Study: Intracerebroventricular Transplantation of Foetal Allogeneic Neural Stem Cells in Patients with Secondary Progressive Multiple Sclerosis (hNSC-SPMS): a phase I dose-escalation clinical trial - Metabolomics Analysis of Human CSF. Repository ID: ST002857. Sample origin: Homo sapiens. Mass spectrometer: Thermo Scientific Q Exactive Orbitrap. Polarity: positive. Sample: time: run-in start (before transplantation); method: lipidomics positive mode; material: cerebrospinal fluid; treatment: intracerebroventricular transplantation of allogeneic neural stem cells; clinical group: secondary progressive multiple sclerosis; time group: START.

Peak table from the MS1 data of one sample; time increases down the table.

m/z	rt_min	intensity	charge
146.154	1.08	2.0e4	-
195.054	1.08	1.6e4	-
406.292	1.11	3.7e4	-
158.049	1.11	3.3e4	-
262.150	1.11	2.3e4	-
420.970	1.11	2.1e4	-
163.075	1.11	2.0e4	-
167.154	1.11	1.9e4	-
301.044	1.11	1.9e4	-
139.988	1.11	1.8e4	-
405.995	1.11	1.6e4	-
331.188	1.13	6.6e4	-
385.119	1.13	5.2e4	-
221.117	1.13	5.2e4	-
348.039	1.13	3.4e4	-
274.274	1.13	2.9e4	-
203.088	1.13	2.8e4	-
187.144	1.13	2.7e4	-
442.364	1.13	2.6e4	-
368.316	1.13	2.6e4	-
218.107	1.13	2.5e4	-
305.109	1.13	2.1e4	-
139.123	1.13	1.9e4	-
211.169	1.13	1.7e4	-
342.071	1.15	3.7e4	-
195.123	1.15	3.6e4	-
210.120	1.15	2.4e4	-
283.263	1.15	2.3e4	-
278.248	1.15	2.1e4	-
155.154	1.17	4.1e4	-
505.178	1.17	3.2e4	-
265.089	1.19	2.7e5	-
333.118	1.19	2.6e5	-
334.116	1.19	1.6e5	-
417.123	1.19	1.6e5	-
290.058	1.19	1.1e5	-
413.062	1.19	9.8e4	-
419.065	1.19	8.5e4	-
399.080	1.19	6.7e4	-
203.076	1.19	6.4e4	-
218.070	1.19	5.1e4	-
521.136	1.19	4.7e4	-
158.972	1.19	4.4e4	-
294.243	1.19	3.8e4	-
441.047	1.19	3.6e4	-
397.083	1.21	2.6e5	-
331.105	1.21	2.6e5	-
266.998	1.21	2.6e5	-
286.099	1.21	2.5e5	-
208.031	1.21	2.4e5	-
253.016	1.21	2.4e5	-
192.979	1.21	2.3e5	-
185.082	1.21	2.3e5	-
267.034	1.21	2.3e5	-
194.030	1.21	2.2e5	-
303.055	1.21	2.2e5	-
343.089	1.21	2.2e5	-
192.091	1.21	2.1e5	-
251.003	1.21	2.1e5	-
287.097	1.21	2.0e5	-
254.014	1.21	1.9e5	-
253.996	1.21	1.9e5	-
266.087	1.21	1.8e5	-
177.125	1.21	1.8e5	-
133.013	1.21	1.8e5	-
288.078	1.21	1.7e5	-
170.034	1.21	1.6e5	-
433.062	1.21	1.6e5	-
308.025	1.21	1.6e5	-
153.021	1.21	1.5e5	-
270.068	1.21	1.5e5	-
193.050	1.21	1.4e5	-
449.050	1.21	1.4e5	-
171.031	1.21	1.3e5	-
398.084	1.21	1.2e5	-
268.088	1.21	1.1e5	-
194.047	1.21	1.1e5	-
289.076	1.21	1.1e5	-
247.012	1.21	9.6e4	-
210.011	1.21	9.4e4	-
234.007	1.21	9.2e4	-
438.613	1.21	9.1e4	-
125.100	1.21	9.0e4	-
255.107	1.21	9.0e4	-
176.985	1.21	9.0e4	-
396.069	1.21	8.7e4	-
265.019	1.21	8.6e4	-
286.009	1.21	8.3e4	-
345.067	1.21	8.2e4	-
374.080	1.21	8.1e4	-
134.639	1.21	7.8e4	-
271.065	1.21	7.6e4	-
208.040	1.21	7.3e4	-
273.045	1.21	7.3e4	-
291.195	1.21	6.9e4	-
272.048	1.21	6.7e4	-
291.038	1.21	6.6e4	-
298.274	1.21	6.1e4	-
269.977	1.21	5.9e4	-
173.128	1.21	5.8e4	-
268.034	1.21	5.1e4	-
231.980	1.21	5.1e4	-
308.116	1.21	4.8e4	-
338.341	1.21	3.8e4	-
485.273	1.21	3.8e4	-
333.085	1.21	3.8e4	-
307.012	1.21	3.0e4	-
140.002	1.23	2.4e5	-
161.066	1.23	2.3e5	1
329.126	1.23	2.3e5	-
357.050	1.23	2.2e5	-
361.007	1.23	2.0e5	-
397.292	1.23	1.4e5	1
533.138	1.23	1.1e5	-
544.339	1.23	9.9e4	-
327.253	1.23	8.4e4	-
474.082	1.23	8.0e4	-
320.256	1.23	8.0e4	-
326.965	1.23	7.8e4	-
237.079	1.23	7.3e4	-
596.202	1.23	5.7e4	-
392.313	1.23	5.7e4	-
367.245	1.23	5.2e4	-
356.327	1.23	4.8e4	-
366.300	1.23	4.7e4	-
517.060	1.23	4.1e4	-
447.164	1.23	3.9e4	-
671.218	1.23	3.7e4	-
241.216	1.23	3.3e4	-
373.294	1.25	2.6e5	-
357.300	1.25	2.0e5	1
390.321	1.25	1.2e5	-
339.289	1.25	9.5e4	-
455.253	1.25	7.8e4	-
431.347	1.25	7.4e4	-
332.331	1.25	4.2e4	-
169.170	1.25	4.1e4	-
304.299	1.27	5.7e4	-
403.232	1.27	3.9e4	-
597.201	1.27	3.7e4	-
204.993	1.27	3.4e4	-
326.093	1.29	1.1e5	-
248.005	1.29	4.0e4	-
201.063	1.29	3.8e4	-
286.078	1.29	3.5e4	-
371.315	1.29	2.9e4	-
411.009	1.31	5.4e4	-
286.996	1.31	4.2e4	-
202.129	1.31	4.2e4	-
251.200	1.31	4.0e4	-
319.055	1.31	3.0e4	-
143.036	1.31	3.0e4	-
471.214	1.31	2.6e4	-
230.248	1.34	8.8e4	-
249.185	1.34	4.3e4	-
284.972	1.34	3.4e4	-
556.441	1.34	3.3e4	-
431.003	1.34	3.3e4	-
486.996	1.34	3.2e4	-
210.120	1.34	3.1e4	-
367.070	1.36	6.7e4	-
313.143	1.36	6.5e4	-
258.279	1.36	4.1e4	-
307.062	1.36	2.5e4	-
228.232	1.38	5.8e4	-
468.389	1.38	5.4e4	-
390.297	1.38	5.1e4	-
426.368	1.38	4.7e4	-
262.149	1.38	2.5e4	-
211.144	1.38	2.4e4	-
191.106	1.40	9.8e4	-
296.258	1.40	8.9e4	-
200.201	1.40	6.3e4	-
318.240	1.40	6.1e4	-
486.095	1.40	6.0e4	-
274.274	1.40	4.5e4	-
221.087	1.40	4.3e4	-
368.316	1.40	4.1e4	-
354.311	1.40	3.5e4	-
334.310	1.40	3.5e4	-
149.023	1.42	1.7e5	-
539.128	1.42	9.7e4	-
301.141	1.42	9.3e4	-
279.159	1.42	9.0e4	-
205.086	1.42	7.9e4	-
279.232	1.42	5.9e4	-
209.081	1.42	4.3e4	-
327.095	1.42	3.6e4	-
271.226	1.42	3.3e4	-
198.989	1.42	3.1e4	-
128.107	1.42	2.8e4	-
154.097	1.42	2.7e4	-
146.154	1.42	2.6e4	-
284.331	1.44	7.9e4	-
278.248	1.44	5.3e4	-
503.106	1.44	4.3e4	-
305.109	1.44	3.1e4	-
522.355	1.46	2.5e5	-
521.118	1.46	2.5e5	1
561.110	1.46	2.4e5	1
597.180	1.46	1.6e5	1
577.084	1.46	1.3e5	-
350.305	1.46	8.2e4	-
479.319	1.46	5.0e4	-
342.071	1.46	4.8e4	-
313.273	1.46	3.3e4	-
612.165	1.46	2.4e4	-
385.243	1.48	2.4e5	-
447.099	1.48	1.7e5	-
303.253	1.48	1.6e5	-
487.093	1.48	1.5e5	1
669.220	1.48	8.3e4	1
465.110	1.48	6.7e4	-
269.211	1.48	5.1e4	-
461.289	1.48	3.9e4	-
347.121	1.48	2.7e4	-
376.318	1.50	2.1e5	-
303.077	1.50	6.4e4	-
348.289	1.50	6.3e4	-
632.152	1.53	1.8e5	-
633.152	1.53	1.6e5	-
319.299	1.53	8.9e4	-
526.316	1.53	7.6e4	-
243.071	1.55	2.6e5	-
265.019	1.55	2.6e5	-
125.100	1.55	2.6e5	-
545.120	1.55	2.5e5	-
546.121	1.55	1.8e5	-
254.014	1.55	1.8e5	-
490.146	1.55	1.8e5	-
269.977	1.55	1.7e5	-
286.009	1.55	1.4e5	-
523.068	1.55	1.4e5	-
147.062	1.55	1.1e5	-
339.289	1.55	1.1e5	-
268.089	1.55	9.8e4	-
193.016	1.55	9.3e4	-
271.065	1.55	8.7e4	-
273.027	1.55	8.5e4	-
358.302	1.55	6.3e4	-
339.039	1.55	6.3e4	-
163.063	1.55	5.3e4	-
303.055	1.57	2.8e5	-
308.025	1.57	2.6e5	-
410.374	1.57	2.6e5	-
177.125	1.57	2.6e5	-
192.979	1.57	2.3e5	-
287.096	1.57	2.3e5	-
288.078	1.57	2.0e5	-
266.087	1.57	1.9e5	-
289.076	1.57	1.5e5	-
235.118	1.57	1.4e5	-
234.007	1.57	1.3e5	-
382.044	1.57	1.2e5	1
208.040	1.57	1.2e5	-
134.639	1.57	1.2e5	-
176.985	1.57	1.1e5	-
438.612	1.57	1.1e5	-
206.043	1.57	1.1e5	-
178.475	1.57	1.1e5	-
291.056	1.57	1.0e5	-
335.294	1.57	1.0e5	-
194.070	1.57	9.3e4	-
339.093	1.57	6.9e4	-
538.198	1.57	6.3e4	-
231.980	1.57	5.4e4	-
134.021	1.57	5.3e4	-
286.099	1.59	2.5e5	-
252.148	1.59	2.4e5	-
329.126	1.59	2.2e5	-
253.016	1.59	2.2e5	-
374.302	1.59	2.0e5	-
253.996	1.59	1.9e5	-
248.988	1.59	1.5e5	-
193.050	1.59	1.4e5	-
270.975	1.59	1.0e5	-
247.012	1.59	9.2e4	-
291.038	1.59	9.0e4	-
268.034	1.59	8.5e4	-
345.101	1.59	7.6e4	-
327.056	1.59	7.4e4	-
266.027	1.59	7.1e4	-
175.040	1.59	6.8e4	-
177.101	1.59	6.7e4	-
175.769	1.59	5.8e4	-
596.222	1.59	5.6e4	-
212.987	1.59	5.1e4	-
393.105	1.61	2.8e5	-
265.089	1.61	2.2e5	-
433.063	1.61	2.1e5	-
270.068	1.61	1.5e5	-
263.237	1.61	1.5e5	-
297.224	1.61	1.4e5	-
430.066	1.61	1.2e5	-
272.048	1.61	8.1e4	-
295.175	1.61	5.6e4	-
212.970	1.61	5.4e4	-
211.990	1.61	5.2e4	-
173.128	1.61	4.7e4	-
158.049	1.61	4.0e4	-
357.050	1.63	2.5e5	1
361.007	1.63	2.2e5	-
435.054	1.63	1.9e5	-
239.076	1.63	1.7e5	-
238.078	1.63	1.6e5	-
473.081	1.63	1.4e5	1
401.075	1.63	1.3e5	-
544.339	1.63	1.2e5	-
471.060	1.63	8.9e4	-
441.083	1.63	8.9e4	-
199.001	1.63	8.5e4	-
489.057	1.63	7.9e4	-
290.058	1.63	7.8e4	-
298.274	1.63	7.6e4	-
332.331	1.63	5.9e4	-
245.226	1.63	5.1e4	-
373.294	1.65	2.1e5	-
589.327	1.65	1.9e5	-
397.293	1.65	1.1e5	-
431.348	1.65	1.1e5	-
411.250	1.65	7.8e4	-
171.149	1.65	7.1e4	-
162.066	1.65	5.0e4	-
169.170	1.65	4.5e4	-
140.002	1.67	1.8e5	-
390.321	1.67	1.3e5	-
218.070	1.67	6.5e4	-
342.997	1.67	6.3e4	-
524.371	1.69	1.8e5	-
395.225	1.69	6.4e4	-
338.341	1.69	6.2e4	-
419.262	1.69	5.4e4	-
180.978	1.69	4.9e4	-
705.212	1.69	4.9e4	-
611.167	1.69	3.9e4	-
210.120	1.69	3.6e4	-
387.310	1.71	2.3e5	-
595.136	1.71	1.6e5	1
614.146	1.71	9.1e4	-
613.146	1.71	7.8e4	-
416.214	1.71	4.6e4	-
483.271	1.71	4.1e4	-
496.420	1.71	3.9e4	-
274.274	1.71	3.4e4	-
361.102	1.71	3.3e4	-
635.128	1.73	2.5e5	1
651.102	1.73	1.0e5	-
542.103	1.73	9.7e4	-
341.305	1.73	5.8e4	-
403.232	1.73	5.8e4	-
279.148	1.73	4.1e4	-
179.076	1.73	4.0e4	-
337.075	1.75	8.5e4	-
299.258	1.75	7.0e4	-
297.278	1.75	6.1e4	-
367.070	1.75	6.0e4	-
281.247	1.75	4.3e4	-
389.015	1.75	4.3e4	-
521.117	1.77	1.8e5	-
447.099	1.77	1.5e5	1
319.299	1.77	1.5e5	-
561.109	1.77	9.5e4	-
392.289	1.77	8.2e4	-
344.985	1.77	6.6e4	-
523.115	1.77	4.4e4	-
346.126	1.77	3.6e4	-
265.252	1.79	1.6e5	-
674.462	1.79	1.1e5	-
371.305	1.81	2.6e5	-
325.023	1.81	1.2e5	-
247.011	1.81	9.5e4	-
143.055	1.81	9.4e4	-
245.141	1.81	8.9e4	-
424.363	1.81	8.3e4	-
228.232	1.81	7.1e4	-
167.154	1.81	6.3e4	-
195.123	1.81	5.8e4	-
205.086	1.81	3.6e4	-
339.038	1.83	2.1e5	-
133.013	1.83	1.7e5	-
269.977	1.83	1.5e5	-
167.048	1.83	1.0e5	-
170.117	1.83	8.9e4	-
345.068	1.83	8.7e4	-
258.279	1.83	6.4e4	-
670.242	1.83	5.9e4	-
350.305	1.83	5.7e4	-
522.355	1.85	2.7e5	-
284.331	1.85	8.9e4	-
221.085	1.85	7.8e4	-
270.068	1.85	7.3e4	-
422.134	1.88	2.1e5	-
545.080	1.88	7.7e4	-
385.243	1.90	2.2e5	-
632.152	1.90	1.8e5	-
303.253	1.90	1.7e5	-
482.404	1.90	1.1e5	-
406.138	1.90	8.3e4	-
360.064	1.90	7.4e4	-
438.379	1.90	6.7e4	-
